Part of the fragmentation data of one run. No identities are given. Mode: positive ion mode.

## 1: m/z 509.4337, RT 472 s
- STRONG (> 10 %): 346.1306 362.1385 410.1122 411.0386 464.1612 481.2048 482.2279
- WEAK (≤ 10 %): 283.0826 311.1154 347.1369 438.1016 465.0806 491.0785 492.1349

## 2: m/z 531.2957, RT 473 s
- STRONG (> 10 %): 277.1082 405.1079 431.1657 447.0104 461.1233 470.1349 483.3940 487.0884 489.0577 503.2516 504.1610 513.1968 514.2455 515.0175

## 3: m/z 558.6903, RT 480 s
- STRONG (> 10 %): 262.0854 306.0493 307.0636 308.0591 309.0552 433.1506 540.1050
- WEAK (≤ 10 %): 263.0757 287.9848 432.0384 488.0944 499.2039 500.1588 501.1259

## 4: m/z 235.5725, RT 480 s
- STRONG (> 10 %): 175.1409 199.1123 217.1012
- WEAK (≤ 10 %): 107.1415 119.1551 121.1185 133.1117 157.0897 159.1773 161.1150 173.1322 179.0784 189.1292 218.0991

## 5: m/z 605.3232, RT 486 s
- STRONG (> 10 %): 573.0432 574.0250 587.0653
- WEAK (≤ 10 %): 513.0438 513.9931 528.0336 534.1049 555.0472 557.0153 575.0380 577.0731 578.0691 588.0615 589.1140

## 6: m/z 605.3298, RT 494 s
- STRONG (> 10 %): 560.1251 561.0995 573.0386 573.9730 586.1914 587.0596 588.0836 589.0018
- WEAK (≤ 10 %): 424.2406 431.2963 519.0526 563.0738 568.0524 569.1932

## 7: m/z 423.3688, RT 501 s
- STRONG (> 10 %): 324.3624 325.3538 369.1335 405.2511 407.1434
- WEAK (≤ 10 %): 195.0093 277.1464 295.0925 310.0789 323.1243 342.2687 368.0999 387.1514 406.2990

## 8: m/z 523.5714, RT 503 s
- STRONG (> 10 %): 360.1723 410.0948 424.1137 445.0507 447.1245 463.0550 465.0438 476.9851 478.1080 479.0774 495.2128 496.2251 504.3207 505.1574

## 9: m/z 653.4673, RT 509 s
- STRONG (> 10 %): 499.0863 500.0671 500.9985 530.0723 531.0508 532.0507 533.0720 609.0865 611.0959 623.0466 634.0786 635.0946 636.1420 637.1130

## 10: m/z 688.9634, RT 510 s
- STRONG (> 10 %): 375.1273 376.1590 377.1079 533.1752 535.1351 565.0746 567.1040 625.0402 643.0826 655.0892 656.0752 657.1032
- WEAK (≤ 10 %): 534.0707 669.1431

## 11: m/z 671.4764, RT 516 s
- STRONG (> 10 %): 431.0953 445.1278 459.0783 473.1111 491.0842 501.1437 502.1136 517.0956 533.1110 534.1035 549.1030 629.0928 639.0867 640.0613

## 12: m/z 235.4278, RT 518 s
- STRONG (> 10 %): 131.1268 147.1301 157.0833 159.1464 165.0941 175.0704 176.0923 179.0965 185.0484 189.1535 191.0759 203.1122 207.1294 217.0672

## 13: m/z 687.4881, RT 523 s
- STRONG (> 10 %): 431.0744 432.1064 445.0741 446.1570 459.0473 469.0717 473.0723 475.0375 501.1010 502.0804 515.0876 533.0917 534.1035 655.0378

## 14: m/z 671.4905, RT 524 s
- STRONG (> 10 %): 431.1048 432.0609 445.0725 459.0176 473.0982 475.0382 483.0741 485.1501 501.0900 502.0924 533.0543 534.0706 639.0620 640.0878

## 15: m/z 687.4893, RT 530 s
- STRONG (> 10 %): 431.1031 445.0747 459.0461 473.1051 501.1174 515.1812 533.0881 643.0702 644.0179
- WEAK (≤ 10 %): 446.0798 460.1020 502.1005 521.0900 534.1113

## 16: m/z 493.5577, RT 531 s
- STRONG (> 10 %): 346.1759 394.1343 395.1273 448.2240 465.2242 466.2075
- WEAK (≤ 10 %): 219.0981 247.1467 267.1241 295.1227 301.1738 347.2342 349.1996 393.6759

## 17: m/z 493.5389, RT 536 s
- STRONG (> 10 %): 346.1415 394.1321 395.0899 448.2225 465.2290 466.2076
- WEAK (≤ 10 %): 219.1263 247.1127 295.0886 301.1711 347.1417 393.3755 449.2196 467.1894

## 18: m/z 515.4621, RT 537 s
- STRONG (> 10 %): 280.1522 340.1384 396.1342 444.1702 470.4058 487.2218 488.2446 497.1920
- WEAK (≤ 10 %): 309.0668 415.1792 425.1780 435.0812 457.0585 459.1781

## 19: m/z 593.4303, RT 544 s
- STRONG (> 10 %): 279.2024 431.0945 435.3810 445.1275 459.0943 473.0816 475.1168 501.0587 502.0455 533.1149 557.4424 561.0219 575.3970 576.3732

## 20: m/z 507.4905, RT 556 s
- STRONG (> 10 %): 360.1480 361.1924 394.1477 395.1564 408.1527 409.1403 462.2257 479.2549 480.2332
- WEAK (≤ 10 %): 295.1150 315.1583 349.1966 363.1639 463.2037

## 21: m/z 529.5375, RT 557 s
- STRONG (> 10 %): 444.1603 501.2379 502.2361
- WEAK (≤ 10 %): 317.0851 345.0115 354.0903 382.1917 410.1710 411.3001 430.0538 458.1270 498.5219 503.2770 511.2253

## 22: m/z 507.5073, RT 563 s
- STRONG (> 10 %): 315.1959 360.1270 361.2087 394.1642 395.1042 408.1699 409.1412 462.2352 479.2361 480.2324
- WEAK (≤ 10 %): 295.0760 363.1439 463.2084 491.0667

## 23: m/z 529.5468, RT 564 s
- STRONG (> 10 %): 339.8657 345.0955 354.2225 360.0602 369.1906 375.1492 388.0301 429.1807 451.3343 501.2268 502.2314 510.2587 511.3277 512.3007

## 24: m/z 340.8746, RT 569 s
- STRONG (> 10 %): 155.0836 156.1468 186.1768
- WEAK (≤ 10 %): 187.1234 214.7722 323.2388

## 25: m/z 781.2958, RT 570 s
- STRONG (> 10 %): 463.0691 659.0953 749.1394 750.1044
- WEAK (≤ 10 %): 419.0930 448.0832 461.0826 462.1349 464.1425 476.1300 505.0210 595.1187 627.0855 660.1017

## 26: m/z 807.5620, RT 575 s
- STRONG (> 10 %): 473.0671 483.1136 484.1107 485.1105 486.1364 515.0948 516.0885 533.0953 534.1198 653.0817 669.0469
- WEAK (≤ 10 %): 441.0557 501.0746 687.1076

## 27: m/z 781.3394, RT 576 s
- STRONG (> 10 %): 463.1348 473.0757 505.0440 627.1430 659.1307 737.1149 749.1396 750.1271
- WEAK (≤ 10 %): 419.1182 447.0630 461.1412 462.0293 595.1427 628.0724

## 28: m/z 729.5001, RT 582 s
- STRONG (> 10 %): 473.0890 474.1093 483.0952 484.1004 485.1158 486.1182 501.0985 515.0941 516.0905 533.1038 534.0646 575.0833 669.1269
- WEAK (≤ 10 %): 576.1254

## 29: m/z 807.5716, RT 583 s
- STRONG (> 10 %): 473.0800 483.0659 484.1048 485.0840 486.1203 515.1146 516.1033 533.1274 534.1074 653.0671 669.0692 685.0891
- WEAK (≤ 10 %): 501.0785 687.1475

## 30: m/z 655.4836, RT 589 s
- STRONG (> 10 %): 431.0818 432.0928 445.0643 446.1089 459.0576 473.1208 483.0779 501.0693 502.0608 515.1194 533.0908 534.1074 623.1076 624.0544

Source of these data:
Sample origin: Fungi
MS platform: amaZon X
Preparation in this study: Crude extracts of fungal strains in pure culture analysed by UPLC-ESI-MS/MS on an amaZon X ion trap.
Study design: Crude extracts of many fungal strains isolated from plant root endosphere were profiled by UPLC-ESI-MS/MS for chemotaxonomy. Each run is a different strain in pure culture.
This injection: method: UPLC-ESI-MS/MS, amaZon X; material: crude extract of pure fungal culture; setting: root endosphere isolate
Data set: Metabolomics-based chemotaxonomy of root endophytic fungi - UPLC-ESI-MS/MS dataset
